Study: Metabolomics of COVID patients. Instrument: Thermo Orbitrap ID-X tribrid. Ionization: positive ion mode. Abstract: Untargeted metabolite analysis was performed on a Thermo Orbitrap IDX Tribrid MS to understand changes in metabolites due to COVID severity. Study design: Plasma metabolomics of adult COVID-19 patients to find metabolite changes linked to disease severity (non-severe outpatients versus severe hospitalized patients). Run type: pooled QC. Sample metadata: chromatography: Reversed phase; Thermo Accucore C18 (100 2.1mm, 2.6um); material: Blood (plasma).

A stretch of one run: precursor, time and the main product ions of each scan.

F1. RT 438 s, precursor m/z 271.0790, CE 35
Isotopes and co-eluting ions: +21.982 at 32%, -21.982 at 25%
# Mass | Int.
271.0787 | 100
210.0958 | 20
104.0435 | 22
79.0120 | 23
71.0728 | 18
56.9737 | 19

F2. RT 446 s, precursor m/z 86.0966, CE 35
# Mass | Int.
86.0965 | 100
69.0337 | 13
58.0653 | 13
56.9649 | 24
56.0496 | 9

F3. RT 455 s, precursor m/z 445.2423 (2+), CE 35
# Mass | Int.
662.3701 | 5
661.3658 | 17
563.3008 | 22
562.2979 | 93
544.2861 | 3
465.2453 | 8
416.1924 | 5
399.1664 | 3
388.1978 | 8
359.0283 | 4
331.1862 | 4
328.1867 | 10
294.1811 | 7
283.1655 | 3
281.6531 | 8
269.1243 | 25
241.1292 | 3
234.1233 | 4
230.1216 | 5
229.1181 | 59
202.1267 | 6
201.1232 | 100
183.1124 | 4
155.0812 | 11
147.1127 | 6
141.1020 | 3
129.1022 | 7
120.0807 | 5

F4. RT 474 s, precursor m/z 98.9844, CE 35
# Mass | Int.
98.9841 | 100
81.0701 | 1
71.0605 | 2
71.0493 | 2
70.0652 | 2
56.0497 | 3
53.0387 | 2

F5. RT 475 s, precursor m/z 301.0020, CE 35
# Mass | Int.
283.1091 | 8
259.1442 | 4
255.1128 | 100
240.9886 | 5
240.0891 | 12
229.0385 | 6
227.1181 | 28
227.0817 | 17
215.8602 | 4
215.0227 | 48
213.1021 | 5
212.0941 | 7
210.0914 | 10
203.8247 | 4
201.0339 | 13
197.0120 | 34
140.8164 | 5
132.9152 | 4
105.0336 | 11
92.0495 | 5
71.9992 | 4
61.8934 | 4

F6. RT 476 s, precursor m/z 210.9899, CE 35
# Mass | Int.
197.0121 | 83
196.9749 | 4
183.0316 | 3
179.0016 | 67
168.9791 | 2
160.9910 | 8
151.1123 | 3
140.9846 | 4
137.9363 | 2
123.1507 | 2
123.0800 | 2
122.1264 | 2
121.0492 | 2
109.1012 | 5
107.0854 | 2
105.0699 | 2
105.0336 | 8
95.0855 | 3
93.0699 | 5
91.0543 | 2
81.0700 | 4
79.9736 | 2
70.9806 | 3
67.0545 | 3
60.9547 | 2
57.9349 | 3
56.9649 | 100
53.0283 | 3

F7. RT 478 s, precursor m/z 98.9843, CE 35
# Mass | Int.
98.9842 | 100
82.0653 | 1
81.0701 | 2
71.0605 | 3
71.0493 | 2
70.0653 | 2
62.9631 | 2
56.0496 | 3
55.9208 | 1
55.0544 | 2
53.0387 | 1

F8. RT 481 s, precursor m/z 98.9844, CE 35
# Mass | Int.
98.9843 | 100
80.9739 | 1
71.0605 | 4
71.0493 | 4
70.0654 | 2
69.0336 | 1
56.0497 | 3
55.0545 | 2
53.0388 | 3

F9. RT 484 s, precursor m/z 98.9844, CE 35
# Mass | Int.
98.9842 | 100
87.0611 | 1
81.0699 | 1
80.9738 | 1
71.0605 | 3
71.0512 | 1
71.0493 | 2
70.0653 | 3
65.0178 | 1
62.9632 | 1
58.0547 | 1
56.0496 | 3
55.0179 | 1
53.0387 | 2

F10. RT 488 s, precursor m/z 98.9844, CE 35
# Mass | Int.
98.9842 | 100
79.9429 | 1
71.0604 | 2
71.0492 | 3
70.0653 | 2
62.9633 | 2
56.0496 | 3
53.0387 | 1

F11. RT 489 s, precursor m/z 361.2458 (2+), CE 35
# Mass | Int.
667.4241 | 2
564.3962 | 4
563.4338 | 2
563.3945 | 35
466.5557 | 2
462.3093 | 9
421.3013 | 4
420.2985 | 27
403.2885 | 2
402.2879 | 7
306.5046 | 2
268.1928 | 3
201.1234 | 3
173.5346 | 4
172.1346 | 6
145.7847 | 2
144.1029 | 15
138.8722 | 2
127.6527 | 2
127.0761 | 2
117.8604 | 2
117.6349 | 2
102.0920 | 3
102.0557 | 5
84.0813 | 4
84.0530 | 4
83.0498 | 100

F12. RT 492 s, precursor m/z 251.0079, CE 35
# Mass | Int.
243.0027 | 39
241.0233 | 39
224.9921 | 7
223.0131 | 7
197.0397 | 4
168.9836 | 4
100.0849 | 4
84.9599 | 9
59.0492 | 100
56.9649 | 15

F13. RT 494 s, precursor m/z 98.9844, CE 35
# Mass | Int.
98.9846 | 100
81.0701 | 2
71.0607 | 2
71.0494 | 2
70.0654 | 2
62.9635 | 1
56.0498 | 3
53.0389 | 2

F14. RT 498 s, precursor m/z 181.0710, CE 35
# Mass | Int.
181.0709 | 17
169.0346 | 3
167.0553 | 26
153.0909 | 2
149.0447 | 4
135.0804 | 2
134.9964 | 2
120.9807 | 3
116.9859 | 2
102.9702 | 10
93.0699 | 2
91.0574 | 4
84.9597 | 100
73.0469 | 2
56.9648 | 11

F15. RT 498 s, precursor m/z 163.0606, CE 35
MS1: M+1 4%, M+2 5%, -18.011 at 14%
# Mass | Int.
150.0443 | 35
149.9719 | 5
149.0448 | 5
135.9564 | 22
132.0890 | 5
131.9615 | 8
117.9457 | 100
117.0653 | 4
103.9665 | 13
103.0777 | 4
99.9352 | 47
92.0605 | 4
92.0573 | 11
91.0573 | 10
87.9717 | 6
85.9631 | 6
85.9558 | 5
84.9597 | 11
74.0502 | 7
74.0465 | 11
73.0469 | 17
71.9403 | 13
59.9902 | 4
55.9454 | 91

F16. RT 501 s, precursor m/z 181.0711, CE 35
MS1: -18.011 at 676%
# Mass | Int.
181.0712 | 12
169.0349 | 3
167.0556 | 19
149.0450 | 3
120.9810 | 2
116.9861 | 2
102.9705 | 11
91.0576 | 4
84.9599 | 100
73.0470 | 2
56.9650 | 9

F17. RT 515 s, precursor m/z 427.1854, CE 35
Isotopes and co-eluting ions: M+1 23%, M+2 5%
# Mass | Int.
380.1837 | 4
127.1309 | 68
126.1275 | 100

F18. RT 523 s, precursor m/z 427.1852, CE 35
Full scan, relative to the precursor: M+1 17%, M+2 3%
# Mass | Int.
380.1836 | 3
127.1309 | 67
126.1275 | 100

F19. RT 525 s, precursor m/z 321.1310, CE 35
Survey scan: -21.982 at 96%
# Mass | Int.
321.1308 | 100
251.1365 | 8
245.0173 | 13
227.8510 | 7
207.0648 | 6
201.0275 | 6
143.9981 | 10
116.9874 | 15

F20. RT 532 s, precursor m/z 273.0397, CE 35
# Mass | Int.
247.0604 | 40
229.0492 | 72
90.9961 | 27
56.9649 | 100

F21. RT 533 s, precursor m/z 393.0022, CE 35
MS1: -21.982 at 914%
# Mass | Int.
389.7717 | 10
358.9958 | 100
355.0537 | 11
333.0169 | 15
315.0065 | 92
289.0271 | 71
273.2655 | 11
271.2617 | 12
263.0480 | 65
245.0375 | 82
237.0684 | 29
219.0581 | 31
190.0507 | 11
178.1229 | 10
102.9178 | 10
85.9007 | 9
74.0089 | 10

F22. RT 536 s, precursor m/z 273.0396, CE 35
# Mass | Int.
229.9363 | 30
229.0494 | 60
211.0389 | 72
132.0539 | 30
131.9967 | 26
131.0532 | 28
129.8565 | 30
84.9597 | 43
84.0446 | 44
56.9649 | 100

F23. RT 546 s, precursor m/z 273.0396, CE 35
# Mass | Int.
273.0379 | 19
247.0595 | 16
245.0694 | 36
238.0542 | 100
229.0504 | 19
227.0595 | 37
213.0973 | 19
213.0072 | 23
211.0384 | 32
159.0794 | 16
131.9967 | 21
89.0317 | 15
84.9600 | 21
73.9949 | 14
56.9649 | 59

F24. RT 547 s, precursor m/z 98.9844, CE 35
# Mass | Int.
98.9841 | 100
71.0604 | 3
71.0492 | 3
70.0653 | 2
57.0045 | 1
56.0495 | 4
53.0387 | 3

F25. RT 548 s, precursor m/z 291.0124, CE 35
# Mass | Int.
263.0799 | 15
259.0854 | 6
247.0222 | 15
245.0694 | 100
238.0540 | 11
231.0906 | 7
229.0227 | 5
227.0590 | 83
219.0273 | 13
213.0802 | 6
209.0484 | 30
201.0166 | 11
197.0485 | 4
192.8643 | 4
191.0384 | 7
189.0427 | 5
185.0332 | 5
183.0325 | 6
173.0220 | 6
171.0329 | 24
171.0182 | 4
165.0223 | 4
155.0113 | 6
153.0221 | 17
126.9801 | 4
98.0839 | 7
84.9598 | 5
61.9618 | 3

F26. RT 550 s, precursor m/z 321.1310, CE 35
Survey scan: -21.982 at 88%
# Mass | Int.
321.1318 | 100
304.1186 | 8
303.1351 | 9
285.1250 | 7
258.1125 | 8
257.1287 | 9
245.0173 | 16
229.0754 | 31
211.0638 | 12
207.0652 | 9
201.0274 | 19
171.9937 | 13
148.1039 | 7
144.9165 | 7
143.9983 | 10
114.9717 | 11
111.0134 | 8
86.1011 | 6
84.1126 | 7

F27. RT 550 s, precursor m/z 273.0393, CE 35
# Mass | Int.
273.0397 | 3
267.7469 | 2
263.0804 | 10
247.0602 | 6
245.0696 | 6
238.0544 | 100
231.1077 | 5
229.0496 | 8
227.0593 | 3
219.1083 | 3
203.0855 | 14
202.0778 | 10
189.0432 | 4
168.0890 | 17
167.0856 | 18
155.9507 | 2
88.0759 | 3
84.9599 | 3
56.9649 | 12

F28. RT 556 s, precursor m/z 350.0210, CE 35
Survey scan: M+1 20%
# Mass | Int.
350.0202 | 100
314.8527 | 15
306.0300 | 76
262.0408 | 37
260.0263 | 25
241.1449 | 12
235.2224 | 15
234.0461 | 68
233.9255 | 13
233.0431 | 31
216.0359 | 31
208.9778 | 15
200.0516 | 32
187.0015 | 20
161.9698 | 19
160.0101 | 19
159.0060 | 19
117.9795 | 13
113.1031 | 24
112.0995 | 18
78.0813 | 12
60.0809 | 21

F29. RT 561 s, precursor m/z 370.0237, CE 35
# Mass | Int.
354.0303 | 7
337.0153 | 18
336.0186 | 31
310.0397 | 20
293.0250 | 19
292.0285 | 39
267.0458 | 19
266.0491 | 46
249.0340 | 10
248.0393 | 24
222.0595 | 14
216.0863 | 7
215.0870 | 17
214.0908 | 40
213.0924 | 6
197.0762 | 44
196.0801 | 100
195.0811 | 10
192.2028 | 7
179.0661 | 7
178.0694 | 13
168.9800 | 6
116.9716 | 6
108.1080 | 8

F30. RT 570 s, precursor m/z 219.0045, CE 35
# Mass | Int.
205.0121 | 47
203.1429 | 90
191.0589 | 40
175.0015 | 44
172.9523 | 35
160.1122 | 40
142.8803 | 33
136.9306 | 38
136.8966 | 32
133.1013 | 36
130.0500 | 51
119.0856 | 35
117.9562 | 30
105.0699 | 36
102.0551 | 44
95.0495 | 33
84.9598 | 90
81.0698 | 31
68.0412 | 31
64.0298 | 37
63.0804 | 30
59.9000 | 35
56.9649 | 100

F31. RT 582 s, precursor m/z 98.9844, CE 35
# Mass | Int.
98.9842 | 100
80.9737 | 3
76.9158 | 2
71.0605 | 4
71.0493 | 6
70.0653 | 4
56.0496 | 3

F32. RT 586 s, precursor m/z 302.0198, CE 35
# Mass | Int.
284.2583 | 2
258.0294 | 5
243.1588 | 7
217.0265 | 3
214.0403 | 3
158.0139 | 2
144.1016 | 3
112.0994 | 19
99.0917 | 2
97.0760 | 3
85.0284 | 100
84.9611 | 3
71.0856 | 4
70.0651 | 5
60.0808 | 4
57.0700 | 3

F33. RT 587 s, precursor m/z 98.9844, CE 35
# Mass | Int.
98.9842 | 100
81.0699 | 3
71.0606 | 4
71.0492 | 10
70.0653 | 3
64.9837 | 3
56.0497 | 4
55.0545 | 3
53.0387 | 4

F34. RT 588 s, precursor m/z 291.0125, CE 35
# Mass | Int.
247.0230 | 100
229.0236 | 74
219.0282 | 84
201.0172 | 52
185.0332 | 33
173.0227 | 72
171.0180 | 34
155.0115 | 60
147.0066 | 37
104.9839 | 24
104.1276 | 24
98.1031 | 24
98.0842 | 93
84.9217 | 23
82.0228 | 25

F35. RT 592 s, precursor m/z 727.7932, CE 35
# Mass | Int.
664.3480 | 10
226.1203 | 13
207.1145 | 10
201.0886 | 11
187.0724 | 8
173.0935 | 8
159.0928 | 65
155.0824 | 9
141.0668 | 11
136.0768 | 55
132.0818 | 21
130.0661 | 43
129.1032 | 69
121.0850 | 8
120.0817 | 87
119.0500 | 9
115.0875 | 19
112.0878 | 16
110.0721 | 70
103.0549 | 9
102.0557 | 23
101.0717 | 18
91.0550 | 19
88.0401 | 11
86.0972 | 100
84.0815 | 92
84.0451 | 41
83.0611 | 11

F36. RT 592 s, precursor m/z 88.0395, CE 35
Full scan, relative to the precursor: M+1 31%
# Mass | Int.
88.0394 | 55
72.9982 | 36
72.9087 | 21
70.0652 | 100
60.0446 | 25

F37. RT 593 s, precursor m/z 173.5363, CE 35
# Mass | Int.
171.0945 | 100
147.9258 | 84
130.8502 | 94
95.0858 | 97

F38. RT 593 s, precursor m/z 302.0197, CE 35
# Mass | Int.
112.0996 | 44
85.0285 | 100

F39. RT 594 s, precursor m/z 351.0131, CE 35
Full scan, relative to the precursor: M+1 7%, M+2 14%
# Mass | Int.
351.0122 | 79
313.3893 | 41
302.0196 | 49
284.0319 | 47
263.0325 | 45
235.0389 | 100
220.8382 | 47
176.9564 | 38
161.0026 | 37
101.9632 | 43
101.9044 | 41

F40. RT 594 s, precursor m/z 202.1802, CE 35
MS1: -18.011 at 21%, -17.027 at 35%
# Mass | Int.
180.4431 | 81
149.5704 | 94
80.7535 | 87
73.2460 | 90
54.5412 | 100

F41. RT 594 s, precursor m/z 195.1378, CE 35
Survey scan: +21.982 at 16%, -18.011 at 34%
# Mass | Int.
192.3637 | 87
94.3569 | 83
82.9370 | 100
62.6130 | 95
58.9255 | 86
51.7051 | 98

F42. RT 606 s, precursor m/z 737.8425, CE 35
# Mass | Int.
737.8477 | 21
735.9554 | 6
735.6233 | 10
726.8413 | 5
726.7300 | 7
726.6204 | 25
726.5082 | 22
726.3973 | 22
726.2858 | 12
726.1774 | 5
726.0645 | 7
240.1357 | 10
226.1204 | 6
213.0886 | 20
199.1092 | 5
187.1089 | 17
185.0932 | 6
171.1142 | 7
130.1065 | 6
129.1032 | 98
121.0851 | 5
120.0816 | 59
110.0721 | 6
102.0557 | 8
86.0971 | 42
85.0849 | 5
84.0815 | 100
84.0451 | 27

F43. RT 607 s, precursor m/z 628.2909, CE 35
# Mass | Int.
564.8477 | 100
540.5609 | 79
496.4863 | 90
464.8257 | 76
320.3859 | 82
307.2699 | 89
152.8292 | 74
106.9266 | 71
88.0901 | 86
82.0117 | 88

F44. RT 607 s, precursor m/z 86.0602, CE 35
# Mass | Int.
86.0601 | 100
83.9754 | 17
81.3519 | 16
68.3394 | 15
59.2938 | 16
52.8580 | 15

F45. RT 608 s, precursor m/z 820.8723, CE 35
# Mass | Int.
556.5898 | 35
522.0459 | 33
330.7148 | 35
274.0264 | 34
246.9022 | 35
159.0917 | 39
136.0756 | 33
129.1021 | 83
120.0808 | 100
110.0713 | 82

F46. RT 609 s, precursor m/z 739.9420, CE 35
# Mass | Int.
240.1363 | 5
217.0833 | 6
215.1402 | 4
201.1252 | 4
170.0613 | 5
159.0928 | 26
136.0768 | 22
132.0819 | 12
130.1066 | 5
130.0662 | 15
130.0508 | 5
129.1033 | 64
121.0851 | 6
120.0817 | 60
115.0875 | 9
112.0879 | 5
110.0722 | 40
103.0550 | 9
102.0557 | 11
101.0717 | 10
93.0455 | 5
91.0551 | 7
88.0401 | 5
86.0972 | 80
85.0849 | 4
84.0815 | 100
84.0452 | 53
83.0611 | 9

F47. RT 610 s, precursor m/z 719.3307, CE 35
# Mass | Int.
516.4698 | 31
348.8806 | 31
276.1659 | 31
244.1026 | 30
184.8570 | 35
146.9571 | 30
120.0815 | 93
110.0722 | 35
86.0971 | 100
84.0813 | 56
84.0448 | 41

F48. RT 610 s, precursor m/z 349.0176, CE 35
# Mass | Int.
349.0169 | 100
305.0276 | 88
261.0384 | 43
233.0616 | 38
233.0432 | 93
215.0317 | 50
190.1423 | 36
187.0741 | 39
171.1584 | 32
163.9851 | 37
119.0856 | 52
109.1012 | 39
105.0695 | 37
91.0543 | 69
74.0600 | 30

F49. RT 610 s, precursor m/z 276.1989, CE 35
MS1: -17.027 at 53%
# Mass | Int.
259.1725 | 100
184.8805 | 34
181.1588 | 83
174.1880 | 30
163.1481 | 87
132.8708 | 28
107.0853 | 36
95.0858 | 45
93.0699 | 34
83.0856 | 61
81.0698 | 41
69.0700 | 39
61.0108 | 34
57.0700 | 60

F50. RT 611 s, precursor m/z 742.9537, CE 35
# Mass | Int.
729.6155 | 22
672.0552 | 15
565.0270 | 14
453.6614 | 14
424.1860 | 13
421.8297 | 11
267.0735 | 12
244.2643 | 15
141.1030 | 12
136.0764 | 15
130.0658 | 15
129.1032 | 72
120.0817 | 59
110.0721 | 51
93.0454 | 17
86.0972 | 78
84.0815 | 100
84.0451 | 43

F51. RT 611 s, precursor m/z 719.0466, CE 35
# Mass | Int.
705.4638 | 26
492.4214 | 30
401.8585 | 29
244.2646 | 37
187.1088 | 26
159.0932 | 25
138.9975 | 24
129.1030 | 46
120.0811 | 27
110.0719 | 47
86.0972 | 79
84.0816 | 100
